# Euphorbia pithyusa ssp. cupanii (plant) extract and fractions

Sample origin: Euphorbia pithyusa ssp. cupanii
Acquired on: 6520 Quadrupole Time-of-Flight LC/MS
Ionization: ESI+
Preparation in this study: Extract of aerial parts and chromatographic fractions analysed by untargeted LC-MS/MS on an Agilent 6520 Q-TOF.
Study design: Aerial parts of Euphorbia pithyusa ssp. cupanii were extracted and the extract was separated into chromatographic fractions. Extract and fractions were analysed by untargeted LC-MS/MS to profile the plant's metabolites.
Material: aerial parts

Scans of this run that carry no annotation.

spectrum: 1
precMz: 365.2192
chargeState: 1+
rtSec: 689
mass_to_charge: [79.0642, 67.1348, 50.1343, 238.1105, 67.1533, 79.0807, 67.1433, 106.4730, 67.1607, 248.3419, 50.1459, 67.1675]
intensity: [100, 31, 24, 20, 15, 15, 14, 12, 11, 9, 8, 6]

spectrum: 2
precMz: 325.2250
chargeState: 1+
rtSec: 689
mass_to_charge: [55.0623, 81.0802, 107.0584, 111.0892, 135.0932, 111.0954, 81.0891, 107.0669, 79.0642, 286.7134, 79.0694, 121.0748, 77.0465, 107.0779]
intensity: [100, 54, 34, 32, 25, 24, 22, 18, 18, 16, 14, 13, 7, 7]

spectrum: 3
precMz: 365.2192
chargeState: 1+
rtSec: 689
mass_to_charge: [109.1103, 109.1178, 109.1292, 84.8752, 207.7930, 109.1398, 109.1473, 207.8035, 84.8822, 123.8701]
intensity: [100, 57, 25, 12, 12, 12, 9, 5, 4, 4]

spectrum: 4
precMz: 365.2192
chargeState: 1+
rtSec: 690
mass_to_charge: [155.0991, 203.9865, 363.0454, 332.7620, 155.1225, 363.0572, 203.9978, 332.7796, 363.0701, 113.0142, 155.1331, 332.7936, 204.0117, 155.1554]
intensity: [100, 36, 30, 25, 20, 17, 17, 17, 8, 8, 8, 6, 5, 4]

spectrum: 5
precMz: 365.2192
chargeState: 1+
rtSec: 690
mass_to_charge: [55.0249, 81.0771, 135.0509, 135.0593, 132.8660, 124.8743, 81.1113, 81.1018, 132.8759, 55.0558, 55.0697, 135.0737, 55.0649]
intensity: [100, 73, 39, 26, 15, 9, 8, 8, 7, 4, 4, 4, 4]

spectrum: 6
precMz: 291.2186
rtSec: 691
mass_to_charge: [81.0777, 77.0470, 69.0780, 79.0626, 55.0262, 107.0938, 81.0860, 79.0698, 241.0442, 135.8354, 104.0722, 119.0929, 77.0630, 107.1047]
intensity: [100, 50, 49, 39, 30, 26, 19, 18, 17, 14, 14, 13, 12, 11]

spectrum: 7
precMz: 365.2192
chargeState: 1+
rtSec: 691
mass_to_charge: [53.0474, 87.9612, 105.0402, 133.1134, 145.0729, 133.1215, 309.9311, 53.0664, 336.8602, 257.0567, 164.2054, 289.2672, 344.0999, 309.9476]
intensity: [100, 37, 37, 34, 21, 21, 18, 13, 12, 11, 11, 9, 8, 7]

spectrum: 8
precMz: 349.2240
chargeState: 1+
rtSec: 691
mass_to_charge: [107.0934, 229.9249, 107.1131, 107.9701, 74.9639, 345.0200, 154.9025, 151.9257, 154.9102, 229.9455, 202.7596, 107.1346, 74.9720, 107.1236]
intensity: [100, 30, 22, 16, 15, 15, 13, 12, 9, 9, 6, 6, 6, 6]

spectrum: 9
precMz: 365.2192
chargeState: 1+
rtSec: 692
mass_to_charge: [81.0799, 218.0511, 218.0620, 256.8669, 276.9227, 256.8820, 81.0999, 218.0821, 81.1075]
intensity: [100, 59, 36, 24, 14, 13, 13, 11, 8]

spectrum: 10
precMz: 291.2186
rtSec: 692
mass_to_charge: [77.0493, 57.0408, 119.0928, 91.0626, 107.0596, 116.0690, 57.0474, 93.1204, 107.0681, 93.1285, 93.0808, 79.0638, 57.0562, 77.0789]
intensity: [100, 83, 76, 75, 44, 43, 34, 33, 23, 18, 15, 12, 11, 9]

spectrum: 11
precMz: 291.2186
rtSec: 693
mass_to_charge: [79.0636, 55.0627, 77.0480, 162.1144, 81.0790, 116.0718, 117.0787, 77.0535, 54.0326, 67.0641, 117.0900, 77.0638, 79.0890, 54.0407]
intensity: [100, 70, 34, 28, 20, 17, 17, 13, 12, 11, 9, 6, 6, 5]

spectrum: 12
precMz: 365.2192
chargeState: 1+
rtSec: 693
mass_to_charge: [139.0103, 128.0684, 139.0202, 352.9610, 139.0289, 128.0841, 189.0670, 67.0625, 318.0240, 128.1028, 236.9619, 139.0487, 352.9978, 272.8053]
intensity: [100, 55, 50, 36, 22, 22, 20, 18, 10, 8, 8, 7, 4, 4]

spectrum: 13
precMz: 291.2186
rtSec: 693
mass_to_charge: [55.0619, 67.0628, 109.0734, 133.1123, 145.1114, 109.1099, 109.0804, 55.0771, 84.9640, 52.0397, 83.0579, 109.0936, 147.8212, 81.0814]
intensity: [100, 48, 31, 30, 30, 28, 20, 18, 14, 12, 10, 8, 7, 7]

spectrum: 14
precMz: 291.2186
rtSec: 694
mass_to_charge: [91.0629, 55.0618, 67.0618, 81.0777, 55.0674, 79.0620, 55.0246, 77.0470, 97.1135, 91.0713, 69.0416, 145.1091, 93.0782, 105.0796]
intensity: [100, 95, 80, 41, 37, 34, 26, 25, 25, 23, 23, 22, 21, 21]

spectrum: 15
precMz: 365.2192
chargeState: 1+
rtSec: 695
mass_to_charge: [79.0614, 57.0426, 78.0518, 78.0610, 248.3030, 79.0823, 219.1253, 286.7587, 79.0856, 338.7376, 248.3138, 78.0729, 219.1392, 286.7742]
intensity: [100, 69, 49, 29, 18, 14, 12, 11, 11, 10, 7, 7, 6, 5]

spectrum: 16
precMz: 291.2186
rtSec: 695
mass_to_charge: [79.0628, 69.0794, 67.0624, 57.0409, 68.0721, 105.0793, 133.1085, 79.0678, 95.0941, 95.1002, 55.0617, 91.0634, 68.0777, 105.0863]
intensity: [100, 94, 87, 71, 47, 45, 38, 35, 33, 33, 32, 32, 28, 26]

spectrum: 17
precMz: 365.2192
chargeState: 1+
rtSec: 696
mass_to_charge: [55.0253, 91.0625, 58.0738, 91.0685, 220.1336, 58.0814, 55.0391, 279.8058, 220.1651, 91.0905, 55.0581, 188.1001, 279.8297, 188.0901]
intensity: [100, 69, 60, 45, 33, 26, 20, 15, 7, 5, 5, 4, 4, 4]

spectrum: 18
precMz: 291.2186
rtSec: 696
mass_to_charge: [79.0622, 81.0792, 71.0580, 91.0653, 99.0890, 119.0957, 67.0626, 93.0780, 107.0594, 77.0480, 105.0794, 95.0944, 55.0617, 119.1049]
intensity: [100, 84, 81, 75, 75, 74, 48, 47, 46, 44, 40, 32, 29, 29]

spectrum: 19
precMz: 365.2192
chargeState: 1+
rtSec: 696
mass_to_charge: [79.0637, 67.0622, 96.0893, 55.0267, 81.0809, 96.0958, 217.2284, 300.7713, 96.1024, 67.0787, 297.7376, 300.7878, 79.0899, 350.4138]
intensity: [100, 86, 51, 34, 32, 30, 29, 21, 16, 16, 10, 10, 10, 9]

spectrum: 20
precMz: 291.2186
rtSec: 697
mass_to_charge: [55.0622, 117.0792, 91.0640, 67.0634, 107.0598, 81.0785, 79.0633, 77.0477, 53.0462, 117.0882, 55.0263, 170.1180, 119.0950, 79.0721]
intensity: [100, 66, 65, 62, 55, 54, 47, 40, 31, 26, 24, 19, 19, 17]

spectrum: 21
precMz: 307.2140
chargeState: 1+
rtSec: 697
mass_to_charge: [119.0968, 161.1050, 55.0627, 79.0620, 105.0787, 117.0798, 93.0789, 69.0792, 161.1160, 109.1099, 144.1022, 117.0891, 123.0901, 109.1167]
intensity: [100, 90, 79, 75, 68, 66, 63, 51, 51, 49, 32, 30, 25, 23]

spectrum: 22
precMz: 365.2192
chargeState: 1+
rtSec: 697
mass_to_charge: [55.0642, 251.0904, 155.1085, 55.0724, 109.1139, 251.1197, 75.9983, 92.8746, 287.8787, 155.1278, 197.0289, 94.9726, 92.8827, 251.1374]
intensity: [100, 46, 23, 22, 15, 7, 7, 7, 6, 6, 5, 4, 3, 3]

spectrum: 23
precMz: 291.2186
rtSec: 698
mass_to_charge: [55.0645, 79.0664, 93.0822, 55.0701, 103.0673, 105.0817, 166.0936, 95.0997, 67.0654, 93.0910, 119.0992, 177.0786, 118.0913, 91.0676]
intensity: [100, 64, 37, 37, 30, 25, 23, 22, 22, 20, 20, 19, 17, 14]

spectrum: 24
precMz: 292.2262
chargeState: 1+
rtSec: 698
mass_to_charge: [55.0648, 67.0652, 91.0676, 69.0811, 105.0822, 77.0502, 65.0510, 69.0893, 55.0710, 55.0795, 119.0630, 103.0664, 65.0568, 91.0865]
intensity: [100, 94, 86, 68, 52, 40, 33, 32, 20, 18, 17, 17, 16, 14]

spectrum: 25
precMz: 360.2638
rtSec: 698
mass_to_charge: [57.0443, 81.0820, 55.0645, 55.0278, 77.0499, 69.0462, 109.1144, 57.0527, 67.0656, 93.0826, 97.0784, 55.0337, 79.0686, 67.0707]
intensity: [100, 42, 40, 37, 37, 36, 26, 25, 23, 22, 20, 16, 15, 13]

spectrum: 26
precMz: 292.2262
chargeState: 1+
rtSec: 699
mass_to_charge: [55.0630, 57.0416, 79.0629, 91.0629, 129.0768, 117.0782, 55.0716, 55.0267, 67.0629, 117.0859, 57.0565, 67.0680, 55.0349, 55.0835]
intensity: [100, 69, 55, 49, 29, 28, 25, 24, 20, 15, 12, 9, 9, 7]

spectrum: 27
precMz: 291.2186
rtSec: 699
mass_to_charge: [105.0780, 77.0471, 116.0735, 91.0651, 105.0869, 105.0985, 67.0621, 55.0612, 116.0824, 81.0771, 55.0664, 91.0739, 67.0682, 105.1075]
intensity: [100, 46, 24, 22, 15, 14, 14, 14, 12, 12, 10, 10, 10, 9]

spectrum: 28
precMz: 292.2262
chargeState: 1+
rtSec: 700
mass_to_charge: [79.0628, 129.0797, 129.0869, 95.0939, 79.0799, 105.0772, 93.0421, 71.0912, 79.0867, 95.1053, 129.1024, 79.0943, 105.0874, 79.1023]
intensity: [100, 40, 26, 21, 19, 15, 14, 13, 8, 7, 7, 6, 5, 4]

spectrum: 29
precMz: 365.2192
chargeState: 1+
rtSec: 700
mass_to_charge: [59.0204, 93.0795, 77.0473, 57.0431, 69.0427, 95.0193, 189.1746, 93.0855, 77.0556, 57.0491, 98.0295, 55.0256, 220.2598, 55.9301]
intensity: [100, 53, 48, 45, 38, 34, 32, 24, 23, 17, 10, 9, 9, 8]

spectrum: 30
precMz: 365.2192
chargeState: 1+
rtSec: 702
mass_to_charge: [55.0272, 325.3475, 325.3638, 115.9797, 115.9899, 240.7348, 349.9272, 240.7447, 325.3858]
intensity: [100, 48, 26, 14, 10, 10, 8, 6, 5]
